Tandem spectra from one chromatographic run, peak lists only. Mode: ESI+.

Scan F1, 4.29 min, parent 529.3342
171.1121 100
242.1492 59
143.1168 38
187.1070 23
157.0971 19
120.0787 18
189.1212 16
527.2214 16
288.1906 16
197.1284 14
129.1043 13
201.1244 13
213.1523 13
141.1055 13
301.1090 13
312.1514 13
257.1613 13
458.1975 13
362.1836 13
169.1333 13
102.0547 13
243.1459 13
329.1037 12
527.2982 12
156.0726 12
283.1331 11
159.0844 11
213.1214 11

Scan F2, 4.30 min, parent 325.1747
136.0753 100
164.0695 92
182.0778 26
123.0796 24
165.0708 17
225.0984 17
323.1461 16
273.1219 16
207.0986 16
225.1620 15
147.1096 14
120.0807 14
129.0992 13
185.0977 13
164.1105 13
241.1274 13
175.0779 13
166.0837 12
115.0527 12
129.1051 12
234.0836 12
163.0796 12
180.1018 12
226.1036 11
325.1780 11
59.0580 11
237.0591 11
166.1027 11

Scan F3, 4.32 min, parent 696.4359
133.0860 100
243.0856 51
229.1583 43
177.1116 41
373.1413 40
315.1267 37
235.1029 33
337.1140 31
213.1266 30
372.1714 29
136.0780 28
155.0691 28
565.2604 25
148.0728 25
175.0751 25
455.2374 23
247.1143 22
293.1729 22
301.1135 22
370.1450 22
418.1454 22
129.1002 22
214.1362 21
329.1903 21
623.6669 21
338.1248 21
369.0979 21
156.0737 21

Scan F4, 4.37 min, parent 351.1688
196.0949 100
163.0831 30
138.0917 25
123.0552 20
334.2060 20
253.0770 18
145.1008 18
175.1176 17
109.0292 16
197.0803 16
159.0826 15
123.0778 15
192.0829 14
164.0678 14
204.1117 14
277.0986 13
302.1258 13
242.0811 13
137.0854 12
190.0869 12
137.0449 12
284.1182 12
124.0490 11
221.1383 11
130.0670 11
189.0763 11
259.0906 11
164.0509 10

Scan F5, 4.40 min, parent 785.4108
785.4114 100
136.0728 18
351.1744 13
292.1696 11
155.0717 11
459.2620 11
169.0991 11
445.1296 11
209.0968 10
212.0912 10
176.0645 9
243.1252 9
199.1758 9
388.1608 9
227.1049 9
570.2949 9
268.1009 9
783.3571 9
782.3248 9
218.1187 9
306.1337 9
426.1990 9
143.0667 8
239.0904 8
406.1328 8
666.1950 8
141.0533 8
217.1259 8

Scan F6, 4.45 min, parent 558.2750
558.2717 100
122.0711 76
392.1892 27
427.2298 27
242.1296 26
374.1764 26
168.1377 25
120.0806 17
540.2744 14
136.0796 14
362.1785 14
187.1083 13
302.1528 12
229.1534 11
345.1656 11
123.0755 11
95.0475 10
251.1504 10
225.1484 10
271.0755 10
393.1957 9
185.1650 9
156.0724 9
429.1982 9
215.1367 9
313.1253 9
522.1600 8
367.2181 8

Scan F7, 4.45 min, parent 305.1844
180.1006 100
163.0383 51
120.0802 28
164.0706 20
136.1137 20
172.0427 19
208.1661 18
191.1108 17
131.0826 17
169.0595 17
111.0492 16
105.0720 16
162.0327 16
199.0859 16
202.0764 16
217.1267 16
138.0894 16
228.1058 15
166.0890 15
180.1355 15
169.0937 14
197.0630 14
146.0262 13
193.1304 13
219.0999 13
162.0622 13
121.0554 12
192.0914 12

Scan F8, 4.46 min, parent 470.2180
167.0696 100
209.0798 46
168.0723 17
210.0830 10
152.0461 7
120.0807 7
251.1344 6
262.1430 6
173.1311 6
410.2395 6
146.0603 5
329.1502 5
110.0667 5
129.0688 5
347.1505 5
180.1011 5
255.1070 5
157.1033 5
153.0780 5
293.1442 5
115.0967 5
370.1811 5
193.0868 5
275.1946 5
188.0711 5
160.0823 4
169.0673 4
192.1044 4

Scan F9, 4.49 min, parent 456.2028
166.0859 100
229.1539 71
153.0536 28
274.0950 28
315.1332 25
199.1758 23
110.0705 22
210.1072 19
180.1010 19
156.0734 17
227.1750 17
120.0773 17
454.2448 13
195.0639 12
249.1145 12
313.1181 12
226.0702 12
317.1494 11
279.0766 11
142.0809 11
235.1060 10
261.1263 10
236.1266 10
302.1449 10
176.1157 10
393.1696 10
162.0914 10
108.0865 9

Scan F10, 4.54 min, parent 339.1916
164.0703 100
136.0754 48
182.0795 20
165.0738 11
137.0785 4
124.0783 4
126.0916 3
197.1589 2
169.0995 2
167.0564 2
249.0989 2
126.0518 2
195.0733 2
183.0873 2
227.0827 2
195.1166 2
180.0434 2
200.0657 2
337.1324 2
230.0819 2
108.0449 2
267.1397 1
149.0116 1
161.0970 1
206.1039 1
122.0581 1
123.0121 1
215.0754 1

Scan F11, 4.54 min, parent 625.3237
622.0303 100
343.1642 90
344.1705 67
623.0364 51
625.3210 39
180.1011 31
345.1756 30
464.2136 19
500.2524 17
540.0014 16
623.3044 13
465.2260 13
315.1277 12
398.1779 12
310.0961 12
455.9852 11
566.2864 11
469.2551 11
302.1460 11
468.2520 11
477.9915 10
187.1004 10
244.1255 9
565.3035 9
120.0797 9
543.2407 9
194.1191 9
470.2605 9

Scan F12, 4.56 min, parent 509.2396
455.2092 100
437.1924 65
395.1833 65
180.1035 50
396.1917 45
215.1075 44
367.1916 39
217.1181 37
223.1117 37
245.1189 37
330.1644 35
345.1850 32
159.1130 32
245.0854 31
237.1243 31
349.1820 30
365.1761 29
167.0674 29
368.2020 28
409.1959 28
166.0877 28
331.1702 27
377.1756 27
363.1466 27
133.0963 26
132.0816 26
211.1063 26
299.1043 26

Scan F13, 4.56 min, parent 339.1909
164.0701 100
136.0751 61
182.0809 25
165.0735 10
205.0455 8
183.0808 5
122.0582 3
137.0782 3
126.0915 3
136.1172 2
180.1002 2
166.0777 2
120.0853 2
179.0262 2
150.0877 2
210.1251 2
134.0975 2
176.1111 2
204.1404 2
124.0759 2
184.0786 2
282.1064 2
235.1476 2
107.0824 1
254.1040 1
256.0984 1
191.0928 1
241.0797 1

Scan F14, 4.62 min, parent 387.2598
180.1006 100
335.0561 44
120.0775 38
270.1831 36
224.1716 27
211.1441 27
181.1030 26
133.0651 26
385.2177 22
166.0815 21
257.1405 21
349.0703 21
367.0797 19
168.1010 17
291.0656 17
387.2581 16
108.0809 16
385.1309 16
147.0849 15
273.1272 15
138.0925 14
175.0746 14
218.0810 14
262.1553 14
201.0986 14
150.0924 14
283.0908 13
159.0851 13

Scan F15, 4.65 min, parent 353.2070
196.0971 100
122.0592 19
136.0756 19
157.1024 16
197.0964 16
150.0955 15
174.0924 15
149.0581 15
180.1068 13
176.1019 13
181.1298 13
119.0853 13
267.1148 13
276.1122 12
126.0910 12
120.0781 12
242.1539 12
155.0823 11
171.0867 11
164.0710 11
178.1208 11
208.0963 11
291.1565 10
307.1389 10
235.1353 10
244.0725 10
134.0886 10
268.2057 10

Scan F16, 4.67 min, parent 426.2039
180.1011 100
302.0253 26
126.0912 21
181.1072 21
304.0186 18
424.2789 15
188.0720 15
300.1374 14
175.0826 13
410.2281 11
338.1192 11
120.0791 10
302.1387 10
303.0199 9
269.1232 9
201.0925 9
147.0405 9
150.0880 8
110.0723 8
146.0882 7
247.1044 7
287.1360 7
164.0813 7
223.0702 7
251.1028 7
206.0581 7
166.0821 7
246.1367 7

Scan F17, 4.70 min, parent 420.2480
180.1016 100
420.2513 14
249.1579 14
293.1532 13
194.1115 12
168.1005 12
181.1045 10
134.0950 7
220.1336 7
295.1658 7
229.1229 7
277.1495 6
376.2622 6
126.0914 5
223.0942 5
159.0944 5
195.1116 5
294.1544 5
121.0881 5
174.0469 5
401.1961 5
247.1074 5
418.1934 5
305.1862 4
193.0984 4
376.2090 4
169.1044 4
253.1306 4

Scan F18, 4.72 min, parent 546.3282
229.1541 100
155.0829 43
233.1683 43
180.1003 41
286.1733 32
120.0800 30
256.1237 29
127.0856 27
168.0993 22
201.1254 21
433.2349 20
181.0510 19
404.2154 19
387.2390 18
188.0755 17
129.0960 16
287.1748 16
156.0832 15
283.0600 15
412.2125 15
258.1272 15
507.2024 15
173.1293 14
196.1098 14
327.1560 14
268.1630 14
187.0845 13
262.1070 13

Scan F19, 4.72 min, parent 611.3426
344.1715 100
182.0794 88
470.2633 74
345.1798 73
611.3366 65
180.1016 52
609.3209 50
486.2540 44
164.0709 42
163.0379 36
116.0690 35
138.0954 32
487.2609 31
346.1802 31
343.1632 29
129.1017 29
187.1427 27
120.0819 25
166.0840 25
324.0931 25
262.1225 25
130.0681 24
133.0857 24
372.1423 23
166.0568 23
609.2358 23
300.1655 22
303.1642 22

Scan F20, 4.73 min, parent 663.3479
295.0970 100
302.1488 53
180.1034 25
313.1087 21
305.1901 20
296.1051 15
267.1004 15
303.1523 15
166.0836 14
268.1067 14
171.1473 13
199.1436 12
120.0785 11
205.0938 11
261.1207 11
215.1366 11
203.0946 11
361.1673 10
229.1111 9
187.1053 9
411.1786 9
229.1480 9
132.0798 9
182.0835 8
155.0711 8
501.2592 8
277.1163 8
428.1762 8

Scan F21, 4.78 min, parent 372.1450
205.0482 100
222.0734 35
177.0522 33
173.0538 33
232.0882 27
243.0882 27
180.0996 26
201.1033 24
215.1181 23
223.0668 21
152.0796 20
161.0644 20
191.0603 20
150.0926 19
257.1045 19
291.0965 19
156.0768 19
124.0780 19
355.1213 18
370.1554 18
136.0766 18
247.1063 18
191.1204 17
168.1291 17
206.0545 17
216.0676 17
163.0398 17
312.1497 17

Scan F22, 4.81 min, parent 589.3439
180.1025 100
133.0844 49
177.1139 39
586.8043 30
182.0833 27
220.0948 27
155.0705 27
151.0790 27
179.0764 26
215.1441 26
229.1192 25
199.1810 25
219.0582 24
194.1152 24
303.1705 24
169.1024 23
242.1167 23
295.1578 23
317.1433 23
288.0986 23
290.0914 23
130.0647 22
545.2344 22
289.0732 22
378.1446 22
574.2110 22
185.1649 21
247.0811 21

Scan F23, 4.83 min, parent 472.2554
347.1721 100
348.1737 33
472.2574 16
167.0692 15
168.0749 9
180.1030 8
209.0813 8
229.1065 6
302.1726 6
301.1643 5
166.0833 5
455.2641 5
303.1871 4
284.1517 4
168.1022 4
230.1537 4
136.0813 4
327.1944 4
229.1348 4
242.1641 4
305.1825 4
169.0687 4
202.0818 3
271.1619 3
164.0758 3
469.3099 3
340.1002 3
124.0836 3

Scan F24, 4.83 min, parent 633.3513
343.1654 100
344.1699 29
467.2380 9
466.2338 6
630.3260 6
510.2227 6
630.8358 5
345.1739 5
133.0859 5
511.2267 5
180.1015 4
468.2453 4
512.2358 4
217.1063 4
631.3321 3
287.1368 3
261.1285 3
155.0721 3
217.1428 3
391.1916 3
301.1576 3
215.1429 3
481.2652 2
437.2384 2
315.1330 2
483.2262 2
302.1180 2
289.1603 2

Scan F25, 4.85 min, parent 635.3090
343.1649 100
344.1694 37
633.3387 25
315.1339 20
635.3021 18
467.2384 15
327.1290 13
345.1784 10
466.2331 9
316.1412 8
468.2341 8
301.1562 7
166.0876 7
180.0999 7
510.2309 6
148.0765 6
495.1886 5
201.1213 5
287.1418 5
633.2506 5
140.0693 5
319.1687 5
575.2913 5
267.1163 4
284.1365 4
129.1013 4
133.0831 4
169.0637 4

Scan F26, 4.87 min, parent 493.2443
457.2242 100
411.2188 72
180.1012 65
369.1715 65
393.2150 65
397.1676 51
187.1443 49
421.1988 49
299.1278 49
127.0756 46
415.2198 46
351.1641 46
173.0945 44
439.2137 42
159.0834 42
243.0892 41
289.1463 39
149.0973 38
249.1171 38
189.0866 38
371.1422 37
146.0989 37
329.1885 36
305.1525 36
331.1851 35
379.1616 35
137.0956 34
185.0925 34

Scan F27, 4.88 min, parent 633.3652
343.1645 100
133.0852 49
344.1674 45
155.0666 19
327.1427 19
177.1123 18
331.1714 17
137.0578 16
111.0442 15
631.3304 15
136.0766 14
199.0962 13
239.1405 12
419.2078 11
287.1392 11
375.2056 11
510.2153 11
393.2009 10
263.1374 10
468.2095 10
303.1614 10
374.1107 10
630.3206 10
180.1020 10
466.2291 9
255.1513 9
134.0850 9
113.0651 9

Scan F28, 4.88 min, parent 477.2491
180.1023 100
173.1276 70
279.1418 66
183.1130 65
280.1450 56
189.0921 54
249.1276 53
130.0844 50
120.0822 50
247.1517 50
148.0732 48
201.1236 48
110.0706 47
137.0561 44
144.0637 44
169.0989 44
345.1816 44
257.1269 43
321.1454 43
363.1732 43
159.0906 42
283.1371 42
153.0527 41
206.1115 41
143.0831 40
243.1001 39
173.0989 38
423.2266 38

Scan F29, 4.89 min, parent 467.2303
150.0551 100
344.1734 75
301.1523 38
281.1279 37
159.0914 32
152.0700 31
345.1746 28
343.1633 28
130.0643 27
285.1578 24
263.1167 16
180.0998 15
249.1013 13
156.0753 12
318.1818 10
301.0967 10
282.1351 9
133.0663 9
132.0800 8
319.1808 8
264.1195 8
308.1399 8
179.0792 7
120.0828 7
160.1008 7
154.0850 7
271.1462 7
169.0776 7

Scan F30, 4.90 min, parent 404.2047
344.1851 100
404.2063 63
286.0259 20
345.1858 11
180.1020 11
220.1330 9
147.1149 6
186.0912 5
258.0342 5
308.0963 5
170.0987 5
362.0416 5
343.1665 5
122.0626 4
271.0923 4
293.1891 4
271.0691 4
119.0878 4
325.0606 4
148.0771 4
267.0606 4
242.0407 4
278.0985 4
325.1430 4
125.0265 4
178.0523 4
207.1293 4
344.2469 4

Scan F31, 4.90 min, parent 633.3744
343.1646 100
344.1707 44
213.1611 31
326.2459 21
237.1243 18
185.1633 17
133.0863 16
120.0806 16
327.1347 12
219.1147 12
467.2385 10
510.2232 9
469.2596 8
177.1115 8
155.0702 8
397.2798 8
214.1606 8
287.1396 7
327.2455 7
511.2330 7
345.1769 6
466.2291 6
284.1999 6
191.1185 6
185.1294 5
631.3530 5
499.3194 5
233.0926 5

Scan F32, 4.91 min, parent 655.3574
655.3560 100
483.2337 92
482.2287 49
328.1364 25
484.2390 25
341.1455 24
342.1548 22
509.2114 21
327.1355 20
652.8459 18
261.1277 17
652.3455 17
180.1008 16
653.3590 16
287.1434 15
510.2238 13
369.1371 13
368.1343 13
653.3264 12
288.1449 11
435.2144 11
367.1305 11
175.0916 10
481.2585 10
343.1556 9
349.1860 9
393.2141 9
148.0808 9

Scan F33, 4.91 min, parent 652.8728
482.2295 100
341.1504 38
483.2343 38
327.1347 34
508.2084 27
367.1292 19
342.1555 18
287.1390 15
289.1547 15
509.2142 9
148.0760 8
328.1373 8
434.2070 7
140.0694 7
575.2861 7
484.2343 7
343.1583 6
368.1354 6
299.1379 6
601.2634 5
435.2109 4
133.0852 4
353.1149 4
288.1443 4
339.1347 4
194.0797 4
155.0716 4
526.2178 3

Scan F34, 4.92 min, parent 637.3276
344.1756 100
637.3275 36
343.1673 32
345.1778 20
469.2595 15
512.2419 11
470.2625 5
513.2441 4
346.1793 3
468.2517 3
271.1443 2
329.1523 1
471.2660 1

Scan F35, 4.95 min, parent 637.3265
344.1745 100
343.1663 41
637.3254 25
345.1771 24
469.2593 14
512.2411 12
470.2624 5
513.2457 3
271.1455 3
346.1791 3
468.2502 2
471.2644 2
285.1589 1
510.2220 1
329.1497 1

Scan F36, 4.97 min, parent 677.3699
677.3663 100
674.3518 44
155.0732 35
177.1109 33
481.2553 30
437.2359 30
674.8621 27
137.0585 26
313.1586 22
180.1031 21
133.0856 20
221.1351 20
391.2102 20
287.1496 20
201.1218 20
244.1227 19
299.1490 19
349.1822 19
373.1758 19
675.3550 18
387.1663 17
675.2531 17
312.1473 17
243.1289 17
459.2757 17
267.1218 17
261.1460 16
350.1234 16

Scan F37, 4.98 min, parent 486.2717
361.1874 100
486.2736 34
362.1915 33
345.1440 15
343.1761 10
349.1407 9
180.1011 8
196.1097 8
138.0920 5
344.1816 5
363.1948 5
124.0753 4
182.0898 4
110.0707 4
168.0659 4
346.1502 4
197.1165 4
233.1278 3
302.1757 3
126.0901 3
207.0354 3
289.1201 3
301.1653 3
286.1038 3
164.0810 3
258.1265 3
306.1351 3
215.1354 2

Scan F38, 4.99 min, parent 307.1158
180.1014 100
138.0891 27
197.1396 14
181.1062 14
176.0811 13
246.1643 13
119.0817 12
121.0882 11
166.0827 11
174.1010 11
157.0965 11
167.0982 11
145.0920 10
247.1579 10
152.1029 9
245.1702 9
288.1923 9
122.0566 9
175.0365 9
211.1188 9
262.1765 9
124.0737 9
263.0395 9
182.1356 9
201.1160 8
241.1848 8
170.0512 8
161.0797 8

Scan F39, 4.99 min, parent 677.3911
133.0860 100
177.1109 44
111.0421 42
155.0702 30
113.0624 22
201.1160 22
131.0665 20
375.2002 20
420.2341 20
674.3699 19
312.1424 19
303.1758 18
331.1773 18
327.1937 18
303.1427 17
338.1235 17
459.2819 17
166.0871 16
195.1232 16
215.1400 16
199.0973 16
240.1130 16
239.1483 15
136.0802 15
208.0966 15
109.0326 15
674.2880 15
126.0902 15

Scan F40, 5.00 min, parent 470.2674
345.1815 100
470.2672 56
346.1847 25
166.0857 23
285.1629 14
180.1013 14
156.0768 13
344.1748 9
110.0714 8
126.0909 6
468.3074 6
303.1703 5
347.1847 5
178.0863 4
272.1526 4
152.0721 4
182.0924 4
286.1635 3
346.1262 3
303.1346 3
167.0901 3
124.0735 2
136.0805 2
108.0811 2
271.1425 2
468.2491 2
157.0807 2
327.1665 2

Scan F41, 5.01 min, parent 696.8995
180.0993 100
177.1120 92
133.0853 79
437.2383 64
525.2912 51
349.1797 51
305.1581 51
243.1245 47
287.1511 40
175.0890 39
569.3202 38
173.0917 38
344.1819 35
357.1776 32
481.2598 32
393.2147 32
151.0792 31
230.1607 31
285.1259 31
287.1776 31
111.0453 31
394.2109 31
99.0458 30
163.0567 30
239.1461 30
348.1073 30
405.1654 29
510.1672 29

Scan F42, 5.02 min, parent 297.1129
179.0702 100
221.0816 52
133.0655 40
239.0924 35
161.0602 32
198.0065 22
238.0014 21
207.9931 16
275.0514 15
145.0616 14
105.0696 13
240.0036 13
107.0492 13
175.0728 12
209.9800 12
217.1007 12
179.9959 12
180.0878 11
120.0817 11
151.0754 11
226.0038 11
108.0474 11
193.0849 10
191.0734 10
223.1048 10
152.0043 10
135.0794 10
147.0796 10

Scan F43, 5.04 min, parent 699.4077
177.1114 100
133.0858 97
155.0691 56
180.1031 54
137.0610 39
195.1231 34
331.1739 29
199.0935 28
113.0589 26
697.2734 24
375.2004 24
109.0281 22
696.3524 21
213.1208 20
124.0755 20
101.0627 19
327.2326 19
525.2727 19
281.1075 19
139.0774 18
111.0480 18
202.0910 18
229.1559 18
444.1886 17
151.0985 17
186.0950 17
697.3154 17
314.1779 17

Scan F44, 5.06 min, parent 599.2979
599.3015 100
289.1540 36
555.3136 33
553.3008 30
223.1088 26
597.3538 22
180.1005 21
537.2920 20
243.1418 19
554.3008 19
134.0943 18
375.1760 18
303.1671 17
359.1863 17
193.0951 17
492.2759 17
168.0972 17
228.1359 17
315.1651 17
265.1141 16
347.1680 15
470.1893 14
128.0681 14
293.1910 14
165.0717 13
321.1798 13
493.2816 13
285.1451 13

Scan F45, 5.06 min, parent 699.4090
133.0847 100
177.1102 78
180.1024 36
321.1819 36
229.0486 35
155.0671 31
200.0685 31
221.1390 29
398.1654 27
150.0917 27
303.1689 27
280.1692 26
327.2049 24
195.1213 24
151.0365 23
468.2480 22
542.2157 22
439.2162 21
156.0750 20
445.2656 20
239.1514 20
173.0738 20
236.0907 20
365.1078 20
304.1748 19
544.2606 19
109.0241 19
135.0849 19

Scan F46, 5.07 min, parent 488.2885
196.1076 100
178.0972 29
180.1003 14
345.1470 13
488.2840 13
184.1085 10
110.0711 9
197.1115 9
168.1009 7
179.0991 5
360.1486 5
362.1405 4
181.1042 3
244.1051 3
149.1322 3
301.1573 3
346.1401 3
184.1322 3
139.0763 3
233.1662 2
470.2265 2
160.0878 2
107.0825 2
164.1062 2
287.1112 2
257.1294 2
347.1593 2
275.1720 2

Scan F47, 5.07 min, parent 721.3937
721.3900 100
133.0852 70
177.1117 57
141.0527 41
221.1358 33
175.0964 33
481.2652 31
196.0921 29
525.3009 29
168.1032 29
180.1007 26
137.0591 25
155.0732 24
181.0943 24
305.1639 24
398.1620 23
551.3122 23
718.3785 22
134.0901 22
435.2567 22
437.2355 22
321.1850 21
705.2872 21
375.2141 21
393.2124 21
421.2233 21
261.1306 20
472.2045 20

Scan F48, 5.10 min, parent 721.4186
473.2161 100
133.0853 90
177.1119 76
180.1008 44
472.2092 42
287.1507 39
598.2966 36
195.1204 34
474.2183 34
168.1026 33
155.0693 32
719.3668 31
199.0970 30
303.1682 29
321.1781 28
178.1182 28
240.1257 24
290.1505 24
131.0728 23
159.0908 23
231.0655 23
400.1748 23
628.3237 22
686.2526 22
352.1066 22
718.3127 22
718.2725 22
170.0944 21

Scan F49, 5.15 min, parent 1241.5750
603.2788 100
577.3017 90
621.2903 82
452.2182 82
287.1365 68
622.2988 41
453.2238 41
155.0696 40
604.2872 38
578.3043 36
478.1967 28
191.0910 27
462.2066 19
291.1685 18
1239.5520 18
174.0861 17
159.0653 17
496.2088 16
605.2731 16
381.1852 15
217.1017 15
249.1371 15
288.1353 14
337.1185 13
436.2294 13
273.1661 13
585.2347 12
143.0738 12

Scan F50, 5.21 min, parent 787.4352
787.4320 100
177.1140 81
437.2306 39
155.0699 39
219.1191 34
180.1017 31
173.0847 30
525.2874 29
129.1017 28
784.9240 27
325.1402 26
371.1660 26
221.1363 24
141.0556 23
133.0853 23
243.1111 23
349.1844 22
785.4529 22
183.0732 21
136.0768 21
785.3620 21
569.3167 20
238.1066 20
375.2063 19
166.0868 18
220.1250 18
235.1025 18
397.2314 17

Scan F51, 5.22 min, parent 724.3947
724.3970 100
599.3107 68
474.2267 29
600.3126 25
475.2286 11
470.2756 4
133.0852 4
722.4449 4
600.3991 4
722.3779 4
166.0923 4
180.1025 4
173.0821 4
309.1388 4
307.1343 4
595.3484 4
474.2912 3
327.1612 3
275.1717 3
137.0611 3
601.3093 3
721.4053 3
132.1055 3
721.2759 3
243.1293 3
253.1295 3
210.1201 3
708.2592 3

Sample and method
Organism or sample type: Homo sapiens
Instrument: maXis
Study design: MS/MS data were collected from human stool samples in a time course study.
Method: maXis instrument, MS/MS
Material: stool
Data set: Human Stool Study from Human Stool
